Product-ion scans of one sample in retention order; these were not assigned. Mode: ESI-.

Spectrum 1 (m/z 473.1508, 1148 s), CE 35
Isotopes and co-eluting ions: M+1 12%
157.0742 | 3; 243.2192 | 3; 263.9330 | 2; 268.2576 | 4; 312.9445 | 2; 337.0521 | 5; 338.9857 | 4; 341.1465 | 38; 343.1476 | 6; 372.7124 | 5; 382.8730 | 4; 387.1557 | 66; 388.9580 | 24; 401.0600 | 2; 409.8893 | 18; 413.1201 | 4; 425.7618 | 8; 426.8991 | 100; 432.9917 | 3; 441.2327 | 4; 455.3871 | 3; 458.0564 | 8

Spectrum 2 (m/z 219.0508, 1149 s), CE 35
84.9970 | 3; 101.0256 | 4; 128.9359 | 49; 132.9345 | 9; 144.8539 | 2; 146.9097 | 26; 157.1031 | 2; 172.9896 | 100; 174.9694 | 16; 177.0692 | 4; 181.1295 | 3; 189.0082 | 6; 189.8888 | 3; 191.2020 | 15

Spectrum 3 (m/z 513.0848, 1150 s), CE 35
157.0537 | 5; 170.9871 | 59; 173.1824 | 2; 179.0744 | 3; 190.9904 | 5; 248.9398 | 3; 321.1752 | 10; 336.8004 | 4; 339.3719 | 3; 341.1631 | 100; 349.2858 | 6; 357.2141 | 5; 367.0363 | 11; 428.9515 | 5; 470.2594 | 2; 494.9953 | 33

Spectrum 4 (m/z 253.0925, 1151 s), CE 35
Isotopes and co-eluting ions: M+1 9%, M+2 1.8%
75.0384 | 2; 149.1757 | 1; 161.1136 | 4; 164.9065 | 2; 165.8749 | 1; 167.0315 | 6; 170.9549 | 100; 175.0136 | 9; 178.9806 | 2; 180.9665 | 4; 182.8937 | 1; 193.0792 | 5; 208.9808 | 56; 211.0884 | 6; 227.2199 | 4; 237.0370 | 32; 240.1678 | 3

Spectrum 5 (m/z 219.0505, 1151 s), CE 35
73.0349 | 2; 99.0083 | 2; 103.0637 | 2; 110.8969 | 1; 124.8720 | 1; 129.0197 | 52; 145.0146 | 4; 146.9388 | 31; 151.0418 | 5; 156.8579 | 5; 159.0745 | 3; 172.9675 | 100; 175.1226 | 29; 177.0082 | 2; 180.9336 | 4; 190.9786 | 14; 204.0802 | 1

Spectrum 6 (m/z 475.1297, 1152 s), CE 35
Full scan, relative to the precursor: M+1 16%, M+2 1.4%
205.0665 | 24; 248.0086 | 19; 294.1342 | 16; 303.3210 | 43; 339.0446 | 26; 361.1305 | 15; 377.0688 | 6; 385.3677 | 37; 387.0527 | 9; 399.3438 | 21; 429.0912 | 100; 431.0591 | 17; 439.7055 | 11; 442.4297 | 65

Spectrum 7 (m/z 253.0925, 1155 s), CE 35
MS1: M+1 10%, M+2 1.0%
117.1427 | 2; 163.0555 | 3; 164.9220 | 1; 178.9839 | 4; 195.1225 | 2; 207.0977 | 100; 234.8083 | 5; 236.1952 | 6

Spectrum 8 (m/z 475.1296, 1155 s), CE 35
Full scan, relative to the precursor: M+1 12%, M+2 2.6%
133.0295 | 89; 339.3094 | 15; 341.2709 | 65; 359.0880 | 14; 370.9460 | 24; 383.1236 | 100; 385.3567 | 35; 386.9222 | 15; 399.2359 | 9; 428.1601 | 34; 428.9635 | 100; 455.3787 | 87; 457.0752 | 87

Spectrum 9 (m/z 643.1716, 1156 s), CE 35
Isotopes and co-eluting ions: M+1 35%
217.9816 | 2; 302.9296 | 9; 304.1638 | 4; 321.1711 | 2; 322.2709 | 2; 382.2819 | 3; 417.9263 | 1; 420.3044 | 3; 479.0483 | 3; 480.2418 | 15; 489.5981 | 1; 491.5721 | 2; 497.3167 | 4; 498.3037 | 4; 517.9615 | 2; 530.1570 | 2; 539.1500 | 14; 540.2234 | 24; 556.5713 | 8; 625.0579 | 12; 626.2338 | 100

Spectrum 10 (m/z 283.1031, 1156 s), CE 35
102.9463 | 7; 133.0100 | 5; 151.0414 | 3; 155.0950 | 5; 163.1352 | 10; 180.8251 | 4; 193.0333 | 2; 196.1855 | 1; 210.7934 | 6; 217.2572 | 1; 237.0956 | 100; 239.0912 | 21; 240.2425 | 3; 249.0905 | 19; 252.2673 | 4; 256.1401 | 5; 265.0741 | 7; 268.0015 | 37; 269.2222 | 9

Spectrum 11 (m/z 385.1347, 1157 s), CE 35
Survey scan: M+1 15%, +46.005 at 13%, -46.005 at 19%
339.2770 | 100

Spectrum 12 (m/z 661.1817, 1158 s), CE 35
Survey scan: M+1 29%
412.2509 | 6; 454.2438 | 4; 471.2222 | 35; 472.2451 | 56; 513.1551 | 10; 514.2709 | 14; 526.3275 | 4; 549.3922 | 3; 567.4089 | 6; 568.2601 | 15; 585.3565 | 13; 586.3348 | 41; 587.9517 | 5; 601.5464 | 5; 602.5115 | 6; 612.3687 | 4; 619.2755 | 5; 620.2524 | 18; 629.3220 | 26; 630.2672 | 100; 643.3467 | 8; 644.3993 | 17

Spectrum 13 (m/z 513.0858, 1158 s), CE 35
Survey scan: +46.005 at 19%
152.8707 | 5; 171.0527 | 29; 173.0301 | 5; 221.2175 | 10; 242.9879 | 2; 249.2288 | 1; 260.9205 | 5; 339.1404 | 3; 341.1413 | 100; 367.0142 | 3; 378.9416 | 3; 429.1960 | 5; 449.0647 | 7; 453.0579 | 17; 467.1394 | 2; 469.1053 | 3; 479.2755 | 2; 495.2918 | 6

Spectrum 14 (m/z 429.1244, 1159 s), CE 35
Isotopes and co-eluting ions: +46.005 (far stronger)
144.9605 | 3; 252.7673 | 1; 297.0379 | 1; 301.3203 | 4; 311.2098 | 1; 330.1920 | 2; 331.3974 | 2; 339.3625 | 12; 341.1685 | 50; 345.1988 | 6; 354.8759 | 1; 383.1848 | 100; 411.0123 | 9

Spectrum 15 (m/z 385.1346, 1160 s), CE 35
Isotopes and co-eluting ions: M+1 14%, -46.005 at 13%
339.2043 | 100

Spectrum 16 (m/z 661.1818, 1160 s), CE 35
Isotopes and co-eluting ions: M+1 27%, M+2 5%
430.4434 | 4; 453.2659 | 6; 454.5203 | 3; 471.2122 | 44; 472.2917 | 34; 496.2255 | 4; 513.3629 | 12; 514.3596 | 5; 525.3784 | 3; 567.1838 | 5; 568.3514 | 9; 585.3287 | 13; 586.2186 | 32; 587.6870 | 3; 601.4785 | 8; 602.3849 | 10; 619.4326 | 5; 620.3655 | 7; 629.2451 | 40; 630.2709 | 100; 643.2369 | 14; 644.3539 | 29

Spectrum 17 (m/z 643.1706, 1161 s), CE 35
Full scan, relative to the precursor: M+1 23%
257.9678 | 1; 302.0461 | 3; 303.0731 | 5; 303.9320 | 4; 321.1580 | 19; 322.1921 | 1; 339.3129 | 2; 437.9923 | 2; 463.9294 | 4; 467.2182 | 1; 479.0108 | 5; 480.1346 | 14; 497.0570 | 11; 498.2661 | 15; 515.5397 | 3; 539.2449 | 24; 540.1937 | 41; 552.1713 | 4; 599.5693 | 2; 608.1986 | 1; 625.0726 | 19; 626.2455 | 100

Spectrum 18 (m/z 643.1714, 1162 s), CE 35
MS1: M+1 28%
272.1983 | 2; 303.1301 | 14; 321.1230 | 13; 381.2870 | 1; 437.2018 | 3; 467.1378 | 3; 479.2489 | 32; 485.2643 | 1; 497.1175 | 16; 507.2899 | 1; 539.2574 | 41; 580.9084 | 1; 604.2346 | 1; 625.2288 | 100

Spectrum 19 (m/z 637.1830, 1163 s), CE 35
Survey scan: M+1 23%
223.0665 | 20; 465.4462 | 28; 502.9281 | 16; 565.0152 | 24; 574.0035 | 41; 590.9453 | 100; 593.0606 | 14; 601.1858 | 13; 607.3284 | 68

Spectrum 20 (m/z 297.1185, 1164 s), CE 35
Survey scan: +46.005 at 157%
88.9242 | 16; 101.0086 | 5; 104.0443 | 3; 112.9349 | 5; 118.9256 | 8; 124.8745 | 2; 129.0828 | 3; 130.9826 | 4; 134.9599 | 21; 142.8740 | 13; 158.8910 | 3; 160.8757 | 13; 179.0408 | 17; 181.0907 | 5; 193.0623 | 4; 212.8752 | 3; 251.1799 | 100; 253.2361 | 15; 255.1710 | 4; 261.1099 | 4; 275.0536 | 2; 279.1709 | 8

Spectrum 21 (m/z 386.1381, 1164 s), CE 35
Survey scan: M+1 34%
280.1667 | 2; 297.9981 | 4; 340.2015 | 100; 340.8579 | 1; 341.9410 | 3

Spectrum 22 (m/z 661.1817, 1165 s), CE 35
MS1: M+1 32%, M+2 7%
245.1009 | 2; 321.0125 | 1; 411.1987 | 3; 429.2377 | 1; 435.1282 | 1; 453.2234 | 9; 471.3386 | 81; 481.0419 | 2; 495.3227 | 7; 513.3246 | 23; 525.2697 | 2; 535.2706 | 2; 549.2037 | 2; 567.3222 | 9; 569.2287 | 4; 585.3854 | 40; 587.4219 | 2; 601.3663 | 7; 611.2921 | 3; 619.3520 | 10; 629.3206 | 100; 643.2842 | 35

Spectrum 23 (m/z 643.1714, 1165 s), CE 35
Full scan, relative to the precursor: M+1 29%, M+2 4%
303.0748 | 8; 321.0532 | 8; 370.0504 | 1; 437.0724 | 1; 479.1755 | 21; 497.1630 | 10; 539.2360 | 33; 619.9604 | 1; 625.1408 | 100

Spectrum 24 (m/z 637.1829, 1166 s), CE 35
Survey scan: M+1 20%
295.0732 | 48; 503.2175 | 100; 507.7711 | 11; 591.1931 | 13; 593.0853 | 40; 619.4269 | 78

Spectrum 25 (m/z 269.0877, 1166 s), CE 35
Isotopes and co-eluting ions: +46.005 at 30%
87.0443 | 2; 132.9557 | 23; 148.9512 | 5; 150.9965 | 5; 153.1482 | 1; 159.1638 | 2; 176.9717 | 4; 185.1680 | 1; 197.1393 | 2; 201.0564 | 3; 223.0300 | 100; 225.1422 | 8; 251.0376 | 4

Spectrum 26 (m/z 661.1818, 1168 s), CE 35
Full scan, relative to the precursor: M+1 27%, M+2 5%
321.0553 | 2; 393.0522 | 2; 403.2348 | 2; 411.1995 | 3; 429.2420 | 2; 435.3422 | 3; 453.3057 | 7; 471.2408 | 62; 495.2430 | 7; 513.2248 | 18; 527.2382 | 2; 535.2166 | 2; 543.4759 | 2; 549.3323 | 2; 567.3096 | 17; 585.2672 | 36; 601.2304 | 16; 611.3978 | 2; 614.7167 | 1; 619.2435 | 15; 629.2498 | 100; 643.2681 | 22

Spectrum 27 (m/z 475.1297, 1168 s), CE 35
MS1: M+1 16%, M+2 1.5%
133.0418 | 42; 304.0609 | 100; 341.8021 | 62; 348.0576 | 97; 360.1021 | 72; 374.9780 | 38; 386.3624 | 30; 387.0755 | 55; 401.8557 | 23; 429.9930 | 40; 431.2274 | 50; 432.4755 | 40; 458.1596 | 84

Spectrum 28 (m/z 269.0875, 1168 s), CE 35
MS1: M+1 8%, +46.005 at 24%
88.9712 | 2; 133.0117 | 23; 148.9783 | 3; 159.0608 | 1; 169.0437 | 1; 176.9238 | 3; 181.1561 | 3; 185.0170 | 3; 201.0246 | 2; 223.0867 | 100; 225.0072 | 12; 239.0034 | 2; 249.1489 | 1; 251.0450 | 1

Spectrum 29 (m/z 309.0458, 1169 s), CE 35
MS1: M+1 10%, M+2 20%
101.1015 | 2; 113.0823 | 1; 129.0516 | 10; 132.9131 | 100; 134.9466 | 2; 146.8727 | 4; 173.0358 | 1; 175.0835 | 14; 182.8161 | 2; 186.9472 | 2; 205.1960 | 5; 207.0644 | 2; 219.0004 | 2; 224.9872 | 2; 248.8570 | 1; 261.0181 | 1; 262.9609 | 13; 287.8554 | 3; 291.1400 | 17

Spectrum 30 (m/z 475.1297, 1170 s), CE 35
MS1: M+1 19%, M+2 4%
273.9635 | 19; 276.9351 | 16; 297.2973 | 18; 306.2102 | 30; 330.3100 | 24; 341.9113 | 23; 344.2194 | 13; 348.1474 | 8; 358.8481 | 7; 375.9708 | 12; 389.1676 | 74; 402.1970 | 45; 431.7956 | 6; 457.4607 | 100; 458.0810 | 11

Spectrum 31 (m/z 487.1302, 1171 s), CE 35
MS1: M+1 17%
144.9893 | 100; 172.0781 | 9; 175.1020 | 6; 234.8395 | 7; 243.0482 | 52; 245.0790 | 7; 306.9821 | 48; 321.3305 | 46; 341.2948 | 8; 349.0519 | 7; 351.1890 | 20; 353.1476 | 14; 359.2065 | 8; 397.9821 | 12; 398.7248 | 8; 402.7794 | 36; 412.9825 | 18; 426.7940 | 11; 441.0539 | 83; 457.2002 | 20; 469.3042 | 13

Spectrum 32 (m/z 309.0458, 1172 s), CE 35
115.0612 | 7; 128.9322 | 24; 133.0215 | 100; 135.0964 | 1; 142.8229 | 3; 145.9298 | 3; 147.0793 | 15; 167.1357 | 2; 174.9753 | 23; 193.1135 | 3; 211.0528 | 2; 224.9020 | 18; 235.2707 | 3; 236.9308 | 2; 241.0582 | 1; 256.8801 | 1; 263.1764 | 31; 271.1360 | 1; 291.0168 | 19

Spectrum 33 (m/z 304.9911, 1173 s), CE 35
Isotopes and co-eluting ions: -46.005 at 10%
114.9491 | 7; 132.9761 | 100; 143.0513 | 1; 245.0909 | 2; 259.0942 | 4; 261.0911 | 4; 286.8293 | 2

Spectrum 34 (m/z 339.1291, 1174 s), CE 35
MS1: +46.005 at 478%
101.0777 | 2; 112.9010 | 2; 142.9865 | 1; 148.8237 | 1; 161.0080 | 8; 207.1088 | 100; 233.0797 | 1; 254.9118 | 10; 293.1112 | 6; 295.0181 | 2

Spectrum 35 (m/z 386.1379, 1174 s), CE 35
298.1618 | 1; 340.1106 | 100

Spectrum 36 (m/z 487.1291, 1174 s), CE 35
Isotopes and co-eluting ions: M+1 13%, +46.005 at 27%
143.9794 | 24; 144.9569 | 100; 146.9035 | 7; 241.9391 | 24; 247.0983 | 7; 321.1036 | 29; 323.0411 | 5; 340.8728 | 40; 353.9980 | 32; 359.2278 | 41; 372.8911 | 24; 403.1165 | 17; 423.1473 | 7; 440.9773 | 55; 443.8903 | 11; 451.0676 | 54; 464.6586 | 34; 468.3756 | 23; 469.1770 | 48

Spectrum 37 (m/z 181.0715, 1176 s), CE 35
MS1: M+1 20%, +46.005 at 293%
59.0048 | 6; 70.9516 | 5; 73.0039 | 2; 85.0067 | 4; 86.9539 | 2; 88.9204 | 33; 96.9925 | 1; 100.9375 | 42; 112.9978 | 13; 115.0253 | 4; 118.9550 | 37; 131.0008 | 16; 143.0262 | 11; 148.8844 | 10; 161.0172 | 7; 162.9926 | 100

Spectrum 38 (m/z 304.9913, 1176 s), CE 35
114.9987 | 10; 133.0357 | 100; 155.0851 | 2; 221.0160 | 2; 233.0951 | 3; 245.0703 | 5; 259.0204 | 5; 260.8311 | 1; 286.9305 | 3

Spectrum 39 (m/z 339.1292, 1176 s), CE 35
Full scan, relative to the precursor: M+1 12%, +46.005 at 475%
101.0225 | 2; 112.9489 | 2; 130.9456 | 3; 143.0403 | 1; 160.9546 | 10; 207.1794 | 100; 233.2009 | 4; 241.0657 | 1; 254.9543 | 5; 279.0219 | 2; 293.1228 | 11; 320.9801 | 1

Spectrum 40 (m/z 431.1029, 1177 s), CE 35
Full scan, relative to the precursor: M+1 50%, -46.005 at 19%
191.0759 | 1; 209.0601 | 5; 224.1214 | 4; 254.9416 | 3; 285.0491 | 2; 297.0062 | 7; 303.2808 | 2; 314.1163 | 3; 339.3788 | 2; 341.1322 | 100; 342.1523 | 10; 342.9768 | 6; 360.2024 | 1; 370.4205 | 2; 371.0900 | 7; 376.0923 | 5; 383.3940 | 4; 385.1707 | 43; 386.9526 | 2; 398.7116 | 1; 411.3690 | 5; 413.1077 | 7

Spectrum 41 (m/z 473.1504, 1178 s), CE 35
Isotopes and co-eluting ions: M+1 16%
132.8754 | 2; 195.1176 | 5; 268.0114 | 5; 293.3182 | 4; 298.2754 | 3; 327.3152 | 3; 339.1133 | 18; 341.1352 | 2; 343.0816 | 10; 358.7207 | 6; 371.8769 | 5; 373.1346 | 3; 375.0286 | 4; 387.0795 | 67; 389.1772 | 21; 402.0290 | 2; 413.5056 | 8; 425.2353 | 13; 426.9142 | 100; 428.8208 | 3; 454.0639 | 2; 455.1418 | 7

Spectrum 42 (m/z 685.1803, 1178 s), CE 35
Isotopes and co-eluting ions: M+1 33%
217.2394 | 1; 258.7751 | 2; 303.0672 | 2; 321.1007 | 3; 343.1456 | 14; 345.0408 | 3; 401.1652 | 1; 437.5239 | 1; 495.3417 | 1; 504.4085 | 1; 521.2422 | 19; 537.1563 | 2; 539.2092 | 9; 581.1394 | 11; 586.7122 | 3; 601.2960 | 1; 609.5008 | 2; 623.3921 | 1; 625.2462 | 16; 638.9009 | 3; 642.8954 | 2; 667.1819 | 100

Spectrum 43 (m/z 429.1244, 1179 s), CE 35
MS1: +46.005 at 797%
133.1315 | 2; 133.8989 | 2; 204.9249 | 6; 297.0966 | 2; 321.9688 | 1; 322.8750 | 1; 328.0481 | 1; 331.1829 | 2; 337.1148 | 4; 339.0440 | 7; 341.2854 | 53; 345.0471 | 5; 383.2021 | 100; 385.0592 | 2; 386.0307 | 1; 410.4005 | 2; 411.3227 | 8

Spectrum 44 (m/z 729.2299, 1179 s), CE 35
296.8947 | 24; 369.1652 | 47; 387.0422 | 94; 432.0179 | 100; 557.2825 | 30; 595.0272 | 44; 622.4665 | 22; 627.7203 | 33; 644.6035 | 51; 645.4680 | 24; 666.6680 | 19; 683.2067 | 35; 685.1577 | 59; 711.3953 | 21

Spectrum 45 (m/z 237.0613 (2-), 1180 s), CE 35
90.8888 | 1; 109.2065 | 1; 129.0467 | 4; 129.9835 | 5; 130.8556 | 4; 143.1387 | 2; 146.9827 | 7; 148.0290 | 1; 158.9295 | 4; 160.9893 | 5; 165.1004 | 2; 175.1594 | 5; 180.7748 | 3; 190.9686 | 100; 191.8806 | 2; 193.0044 | 9; 203.0510 | 6; 205.0459 | 12; 218.9351 | 50; 221.1407 | 42; 222.0440 | 2; 223.0352 | 2

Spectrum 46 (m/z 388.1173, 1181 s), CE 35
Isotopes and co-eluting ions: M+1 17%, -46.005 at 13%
180.0764 | 2; 340.9780 | 8; 342.1482 | 100

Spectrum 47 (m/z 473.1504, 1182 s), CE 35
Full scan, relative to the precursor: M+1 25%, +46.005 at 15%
175.0201 | 1; 216.7542 | 5; 225.2756 | 8; 269.1161 | 25; 313.0049 | 5; 327.0876 | 5; 339.2034 | 18; 341.0984 | 8; 343.0388 | 10; 387.1043 | 24; 388.7617 | 28; 389.4400 | 2; 427.1765 | 100; 429.2577 | 6; 436.8856 | 5; 453.4013 | 9; 455.1107 | 8; 456.0074 | 3

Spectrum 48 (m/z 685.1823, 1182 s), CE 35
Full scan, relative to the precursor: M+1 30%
217.1676 | 3; 282.9362 | 1; 303.3326 | 4; 321.0970 | 6; 343.1461 | 7; 344.3698 | 2; 345.0507 | 14; 362.9236 | 3; 437.4097 | 3; 478.9314 | 4; 495.4134 | 3; 521.1920 | 19; 537.2463 | 2; 539.0732 | 12; 547.3766 | 2; 550.9276 | 2; 581.2808 | 17; 587.2236 | 3; 609.0366 | 6; 625.3035 | 27; 638.7485 | 2; 667.1546 | 100

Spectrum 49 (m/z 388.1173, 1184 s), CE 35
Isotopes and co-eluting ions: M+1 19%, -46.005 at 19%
179.9888 | 2; 341.2545 | 13; 342.2364 | 100

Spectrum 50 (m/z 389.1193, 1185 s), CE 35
180.1664 | 2; 207.1113 | 1; 260.9828 | 3; 273.1824 | 2; 291.1958 | 3; 341.2472 | 10; 342.1979 | 4; 343.2376 | 100; 371.2458 | 1

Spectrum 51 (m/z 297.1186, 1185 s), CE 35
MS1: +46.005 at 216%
95.0201 | 6; 100.9808 | 23; 104.9827 | 3; 112.9546 | 21; 118.8746 | 25; 124.9571 | 8; 135.0319 | 100; 142.9680 | 13; 158.9469 | 4; 161.0194 | 45; 178.9083 | 37; 192.9892 | 13; 205.1377 | 3; 212.9072 | 4; 223.2796 | 2; 225.1749 | 3; 231.2333 | 2; 251.1611 | 53; 253.1591 | 13; 253.9751 | 2; 260.8555 | 5; 279.0459 | 6

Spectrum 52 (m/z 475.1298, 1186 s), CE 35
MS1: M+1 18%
133.0460 | 52; 217.0647 | 17; 241.2769 | 10; 276.0917 | 8; 295.1460 | 10; 297.1869 | 48; 306.3144 | 29; 313.2622 | 40; 341.3472 | 38; 359.2805 | 16; 369.3577 | 9; 383.4453 | 49; 389.0993 | 31; 429.1002 | 100; 431.1163 | 19; 455.2856 | 99; 457.1285 | 71

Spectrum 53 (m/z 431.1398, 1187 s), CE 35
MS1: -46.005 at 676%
201.0267 | 2; 209.1348 | 3; 256.0707 | 19; 284.9293 | 3; 295.1393 | 3; 304.2186 | 2; 325.1379 | 6; 332.9201 | 3; 341.2176 | 100; 371.1790 | 2; 385.1987 | 49; 386.9813 | 2; 387.9810 | 5; 391.2881 | 6; 411.1028 | 12

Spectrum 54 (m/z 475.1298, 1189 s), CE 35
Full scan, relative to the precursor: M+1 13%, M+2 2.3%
133.0300 | 38; 251.3163 | 20; 261.0905 | 5; 277.3212 | 11; 281.3241 | 15; 297.3305 | 12; 330.2909 | 10; 339.2437 | 7; 341.3061 | 4; 347.1365 | 8; 370.3654 | 14; 389.3395 | 36; 414.2262 | 5; 429.1025 | 56; 431.2368 | 40; 437.1183 | 12; 457.1511 | 100; 465.7089 | 38

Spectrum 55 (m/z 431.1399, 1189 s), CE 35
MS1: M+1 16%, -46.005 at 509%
132.9255 | 7; 200.9942 | 1; 221.2138 | 2; 249.0031 | 3; 260.8455 | 2; 327.2046 | 4; 332.8110 | 2; 341.2435 | 100; 342.0501 | 3; 342.9567 | 6; 347.1601 | 3; 355.1446 | 1; 364.0414 | 2; 368.2846 | 4; 384.3541 | 2; 385.2031 | 19; 391.2809 | 1; 411.2957 | 1; 412.2781 | 2; 413.0321 | 3

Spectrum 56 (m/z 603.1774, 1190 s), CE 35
260.8837 | 2; 263.0053 | 3; 316.9310 | 2; 339.3009 | 2; 361.1194 | 2; 377.1552 | 3; 393.1797 | 3; 411.2649 | 10; 439.2469 | 2; 471.2668 | 41; 511.3199 | 5; 525.3041 | 23; 543.2604 | 100; 556.7215 | 1; 571.2090 | 11; 585.4276 | 1

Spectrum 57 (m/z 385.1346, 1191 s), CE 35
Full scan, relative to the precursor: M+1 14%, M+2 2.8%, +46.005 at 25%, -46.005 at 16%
339.1465 | 100

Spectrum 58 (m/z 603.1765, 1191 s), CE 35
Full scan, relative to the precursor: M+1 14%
215.1465 | 3; 260.9813 | 3; 262.9926 | 1; 305.0750 | 3; 317.2508 | 3; 321.2298 | 1; 329.2493 | 1; 339.2831 | 2; 347.1412 | 1; 361.2273 | 2; 377.1944 | 2; 379.1078 | 2; 392.9199 | 3; 411.2723 | 9; 439.2477 | 4; 471.3014 | 45; 493.2853 | 5; 511.4093 | 1; 525.3054 | 24; 543.3078 | 100; 571.2885 | 8

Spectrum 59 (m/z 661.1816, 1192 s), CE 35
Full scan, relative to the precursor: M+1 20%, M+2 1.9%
389.2187 | 3; 453.1310 | 5; 471.2716 | 66; 472.2686 | 53; 473.1953 | 3; 508.3973 | 5; 513.2794 | 6; 514.4160 | 18; 566.7739 | 3; 568.2115 | 10; 585.1935 | 30; 586.2264 | 44; 588.5574 | 3; 600.9031 | 4; 602.1762 | 6; 611.2854 | 5; 619.3358 | 5; 620.3329 | 17; 629.4647 | 97; 630.3803 | 100; 643.2339 | 15; 644.1862 | 26

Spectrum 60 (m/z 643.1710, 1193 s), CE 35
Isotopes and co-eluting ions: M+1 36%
209.0936 | 3; 303.1321 | 5; 304.1612 | 8; 321.0334 | 5; 321.9448 | 2; 337.9487 | 3; 340.2567 | 1; 437.1378 | 4; 438.1594 | 4; 454.2329 | 5; 479.2018 | 15; 480.3481 | 18; 481.0872 | 4; 495.4547 | 4; 496.1879 | 3; 497.1026 | 6; 498.0895 | 9; 539.4132 | 10; 540.3797 | 16; 613.1924 | 9; 625.3279 | 42; 626.2966 | 100

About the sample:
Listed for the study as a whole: Petroselinum crispum, blank sample
Mass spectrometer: LTQ-FT (Thermo Fisher Scientific)
Run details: cultivar: Paramount; organism: Petroselinum crispum; tissue: shoot; treatment: cultivation shelf grown
Title: LC-MS analysis of parsley
Repository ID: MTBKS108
